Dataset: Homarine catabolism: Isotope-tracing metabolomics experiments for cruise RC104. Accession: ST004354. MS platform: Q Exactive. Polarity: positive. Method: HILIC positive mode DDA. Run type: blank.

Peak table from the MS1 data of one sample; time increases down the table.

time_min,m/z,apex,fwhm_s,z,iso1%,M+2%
9.86,800.966,1.6e4,13,-,-,-
9.86,802.963,1.5e4,13,-,-,-
9.86,804.960,1.1e4,10,-,-,-
9.86,798.969,1.0e4,13,-,-,-
9.86,229.191,5.8e3,18,-,-,-
9.88,155.045,9.3e3,43,-,-,-
9.88,113.071,6.9e3,96,-,-,-
9.88,217.158,4.9e3,16,-,-,-
9.91,134.081,2.0e4,33,-,-,-
9.91,761.972,1.1e4,13,-,-,-
9.91,82.945,8.8e3,43,-,-,-
9.91,383.997,8.7e3,36,-,-,-
9.91,77.039,7.2e3,108,-,-,-
9.91,785.047,6.8e3,10,-,-,-
9.91,765.966,6.4e3,9,-,-,-
9.91,199.071,5.2e3,15,-,-,-
9.93,245.186,2.5e4,20,-,-,-
9.93,763.007,1.3e4,38,-,-,-
9.93,763.969,9.9e3,12,-,-,-
9.93,759.974,8.2e3,13,-,-,-
9.93,239.957,5.9e3,27,-,-,-
9.93,176.092,5.7e3,10,-,-,-
9.93,240.243,5.5e3,29,-,-,-
9.96,576.032,1.0e4,27,-,-,-
9.96,166.086,7.7e3,26,-,-,-
9.98,761.011,2.6e4,33,-,-,-
9.98,734.043,1.2e4,19,-,-,-
9.98,133.063,1.1e4,16,-,-,-
9.98,574.035,9.8e3,23,-,-,-
9.98,138.055,6.8e3,29,-,-,-
9.98,219.047,6.4e3,77,-,-,-
9.98,214.228,5.8e3,81,-,-,-
10.00,755.019,3.7e4,36,1,12,-
10.00,165.055,1.6e4,20,-,-,-
10.00,736.040,1.2e4,16,1,74,-
10.00,735.041,9.8e3,21,-,-,-
10.00,382.000,8.9e3,12,-,-,-
10.00,163.075,6.8e3,145,-,-,-
10.00,208.133,5.8e3,7,-,-,-
10.00,170.027,5.7e3,56,-,-,-
10.00,284.134,5.2e3,29,-,-,-
10.00,745.091,4.9e3,10,-,-,-
10.00,142.146,4.8e3,10,-,-,-
10.03,136.076,1.9e4,26,-,-,-
10.03,184.144,9.2e3,45,-,-,-
10.03,123.044,8.9e3,21,-,-,-
10.03,573.036,7.4e3,15,-,-,-
10.03,109.101,7.1e3,84,-,-,-
10.03,160.181,6.3e3,22,-,-,-
10.03,119.049,5.6e3,15,-,-,-
10.03,147.076,5.4e3,25,-,-,-
10.05,577.030,8.4e3,24,-,-,-
10.05,157.061,6.9e3,46,-,-,-
10.05,220.993,6.0e3,32,-,-,-
10.05,117.955,5.1e3,13,-,-,-
10.08,213.094,1.2e4,71,-,-,-
10.08,89.035,1.0e4,24,-,-,-
10.08,245.149,6.2e3,25,-,-,-
10.08,332.185,4.9e3,48,-,-,-
10.08,194.045,4.8e3,13,-,-,-
10.10,753.022,1.7e4,36,-,-,-
10.10,148.043,9.2e3,19,-,-,-
10.10,188.092,8.2e3,83,-,-,-
10.10,210.196,5.7e3,32,-,-,-
10.10,147.044,5.2e3,12,-,-,-
10.12,575.033,1.1e4,32,-,-,-
10.15,157.170,1.2e4,45,-,-,-
10.15,874.573,7.0e3,7,-,-,-
10.15,222.990,6.9e3,26,-,-,-
10.15,140.082,6.2e3,11,-,-,-
10.15,738.036,5.6e3,20,-,-,-
10.15,346.999,4.9e3,16,-,-,-
10.15,278.211,4.7e3,14,-,-,-
10.17,113.035,1.8e4,38,-,-,-
10.17,173.092,1.2e4,42,-,-,-
10.17,133.063,9.5e3,14,-,-,-
10.17,128.057,7.2e3,13,-,-,-
10.20,555.536,1.0e4,72,-,-,-
10.20,156.150,9.4e3,336,-,-,-
10.20,138.055,7.3e3,25,-,-,-
10.20,133.097,7.2e3,16,-,-,-
10.20,112.100,5.5e3,31,-,-,-
10.20,170.096,5.3e3,15,-,-,-
10.22,136.047,3.1e4,14,-,-,-
10.22,160.097,8.9e3,61,-,-,-
10.22,110.060,6.2e3,21,-,-,-
10.22,234.133,5.5e3,13,-,-,-
10.24,153.139,1.2e4,209,-,-,-
10.24,108.068,7.7e3,26,-,-,-
10.24,63.027,6.4e3,11,-,-,-
10.26,96.081,2.8e4,214,-,-,-
10.26,171.185,2.0e4,121,-,-,-
10.26,357.286,7.9e3,11,-,-,-
10.26,158.096,7.6e3,42,-,-,-
10.26,244.191,6.1e3,15,-,-,-
10.29,168.158,1.0e4,65,-,-,-
10.29,304.248,8.5e3,152,-,-,-
10.29,180.102,4.7e3,10,-,-,-
10.31,90.055,6.3e3,50,-,-,-
10.33,114.115,1.8e4,59,-,-,-
10.33,232.202,9.6e3,17,-,-,-
10.33,181.163,8.1e3,138,-,-,-
10.36,88.022,6.0e3,75,-,-,-
10.38,345.002,1.2e4,67,-,-,-
10.38,131.082,7.5e3,155,-,-,-
10.41,84.058,3.1e4,234,-,-,-
10.41,124.041,1.7e4,15,-,-,-
10.41,206.102,1.2e4,104,-,-,-
10.41,173.128,8.2e3,150,-,-,-
10.41,199.169,7.7e3,58,-,-,-
10.41,151.096,5.3e3,11,-,-,-
10.43,128.118,7.5e3,21,-,-,-
10.43,199.189,6.7e3,39,-,-,-
10.43,103.051,6.4e3,22,-,-,-
10.46,236.149,2.8e4,18,-,-,-
10.46,664.057,1.3e4,32,-,-,-
10.46,161.092,1.0e4,21,-,-,-
10.46,735.993,6.8e3,22,-,-,-
10.47,716.025,3.0e4,77,-,-,-
10.47,166.053,1.9e4,36,-,-,-
10.47,65.027,1.0e4,81,-,-,-
10.47,498.056,8.5e3,33,-,-,-
10.47,244.118,7.3e3,60,-,-,-
10.47,98.060,6.6e3,16,-,-,-
10.47,446.552,6.4e3,21,-,-,-
10.47,132.066,4.9e3,12,-,-,-
10.49,242.222,1.5e4,30,-,-,-
10.49,105.090,1.4e4,58,-,-,-
10.49,90.061,1.1e4,57,-,-,-
10.49,724.013,9.6e3,54,-,-,-
10.49,341.008,7.8e3,68,-,-,-
10.49,187.108,6.7e3,9,-,-,-
10.49,125.082,5.6e3,15,-,-,-
10.52,720.019,3.0e4,77,-,-,-
10.52,872.575,1.2e4,33,-,-,-
10.52,725.048,1.0e4,51,-,-,-
10.52,579.559,9.1e3,11,-,-,-
10.52,580.558,7.7e3,29,-,-,-
10.52,716.543,7.5e3,8,-,-,-
10.54,553.557,3.0e4,31,-,-,-
10.54,88.064,3.0e4,62,-,-,-
10.54,554.555,2.3e4,36,-,-,-
10.54,71.038,2.1e4,36,-,-,-
10.54,869.080,1.9e4,16,-,-,-
10.54,558.051,1.8e4,24,-,-,-
10.54,473.554,1.7e4,20,-,-,-
10.54,230.047,1.3e4,53,-,-,-
10.54,234.041,1.0e4,43,-,-,-
10.54,390.054,9.3e3,47,-,-,-
10.54,164.092,9.0e3,92,-,-,-
10.54,173.081,8.4e3,11,-,-,-
10.54,197.008,6.0e3,25,-,-,-
10.54,220.170,5.9e3,43,-,-,-
10.54,107.087,5.5e3,12,-,-,-
10.54,123.055,5.4e3,7,-,-,-
10.54,180.102,5.3e3,12,-,-,-
10.54,83.047,4.7e3,14,-,-,-
10.56,495.062,3.2e4,24,-,-,-
10.56,289.041,2.9e4,39,-,-,-
10.56,421.549,2.7e4,30,-,-,-
10.56,658.066,2.7e4,18,-,-,-
10.56,416.556,2.3e4,24,-,-,-
10.56,714.028,1.9e4,70,-,-,-
10.56,712.567,1.9e4,37,-,-,-
10.56,874.572,1.5e4,27,-,-,-
10.56,181.999,1.4e4,55,-,-,-
10.56,722.052,1.4e4,39,-,-,-
10.56,452.045,1.2e4,41,-,-,-
10.56,144.065,1.2e4,27,-,-,-
10.56,195.010,1.1e4,52,-,-,-
10.56,607.559,1.1e4,18,-,-,-
10.56,73.035,9.5e3,46,-,-,-
10.56,876.569,8.1e3,28,-,-,-
10.56,154.134,7.5e3,31,-,-,-
10.56,96.056,5.5e3,18,-,-,-
10.56,290.002,5.2e3,9,-,-,-
10.56,557.533,5.2e3,7,-,-,-
10.59,870.079,3.4e4,33,-,-,-
10.59,313.545,3.1e4,36,-,-,-
10.59,392.051,2.5e4,26,-,-,-
10.59,819.073,2.4e4,41,-,-,-
10.59,722.015,2.1e4,68,-,-,-
10.59,555.554,2.0e4,15,-,-,-
10.59,397.044,1.8e4,36,-,-,-
10.59,817.075,1.6e4,45,-,-,-
10.59,656.069,1.6e4,33,-,-,-
10.59,124.041,1.6e4,29,-,-,-
10.59,711.568,1.5e4,37,-,-,-
10.59,363.553,1.5e4,27,-,-,-
10.59,871.576,1.5e4,14,-,-,-
10.59,550.561,1.2e4,11,-,-,-
10.59,505.048,1.2e4,32,-,-,-
10.59,236.074,1.1e4,51,-,-,-
10.59,737.103,1.1e4,50,-,-,-
10.59,183.996,1.0e4,75,-,-,-
10.59,368.546,9.9e3,24,-,-,-
10.59,877.566,9.7e3,17,-,-,-
10.59,210.058,8.7e3,126,-,-,-
10.59,213.094,8.6e3,12,-,-,-
10.59,605.562,8.0e3,30,-,-,-
